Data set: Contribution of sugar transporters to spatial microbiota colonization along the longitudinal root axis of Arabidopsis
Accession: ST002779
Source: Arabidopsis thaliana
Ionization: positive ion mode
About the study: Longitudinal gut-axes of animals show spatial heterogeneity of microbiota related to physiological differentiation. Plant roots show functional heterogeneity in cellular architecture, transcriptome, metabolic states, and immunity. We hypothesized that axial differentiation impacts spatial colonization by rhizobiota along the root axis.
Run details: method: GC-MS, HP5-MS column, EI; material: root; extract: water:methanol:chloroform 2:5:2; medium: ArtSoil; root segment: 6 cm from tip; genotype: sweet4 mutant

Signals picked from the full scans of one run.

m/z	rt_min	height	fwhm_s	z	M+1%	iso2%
355.0	11.06	2.6e3	1	1	27	26
128.1	11.10	4.2e3	2	-	-	-
171.0	11.10	2.5e3	2	-	-	-
111.1	11.11	2.2e4	2	1	13	-
127.1	11.11	2.1e4	2	-	-	-
109.1	11.11	1.4e4	2	-	-	-
96.1	11.11	1.1e4	2	-	-	-
72.1	11.11	1.0e4	2	-	-	-
121.1	11.11	6.8e3	2	1	13	17
185.1	11.11	4.4e3	2	-	-	-
115.0	11.11	4.1e3	4	-	-	-
101.0	11.11	3.3e3	2	-	-	-
110.1	11.11	3.2e3	2	-	-	-
231.1	11.11	2.3e4	2	1	18	-
125.1	11.11	2.2e4	2	-	-	-
213.1	11.11	2.2e4	2	-	-	-
129.0	11.11	1.7e4	2	-	-	-
229.1	11.11	1.3e4	2	1	25	-
113.1	11.11	8.6e3	2	-	-	-
132.0	11.11	8.4e3	2	-	-	-
173.1	11.11	7.8e3	2	-	-	-
214.1	11.11	7.1e3	2	-	-	-
70.1	11.11	6.9e3	2	-	-	-
95.1	11.11	6.4e3	2	-	-	-
87.1	11.11	6.0e3	2	-	-	-
71.0	11.11	5.5e3	2	-	-	-
116.0	11.11	4.9e3	2	-	-	-
137.1	11.11	4.0e3	2	-	-	-
61.0	11.11	3.8e3	2	-	-	-
172.1	11.11	3.7e3	2	-	-	-
81.0	11.11	3.6e3	2	-	-	-
82.1	11.11	3.5e3	2	-	-	-
93.0	11.11	3.0e3	2	-	-	-
67.0	11.11	2.9e3	3	-	-	-
89.0	11.11	2.5e3	2	-	-	-
201.1	11.11	7.6e3	2	1	20	-
146.1	11.11	2.8e3	1	-	-	-
208.0	11.12	2.8e3	2	-	-	-
191.1	11.13	1.0e4	2	1	20	15
86.0	11.14	3.1e3	2	-	-	-
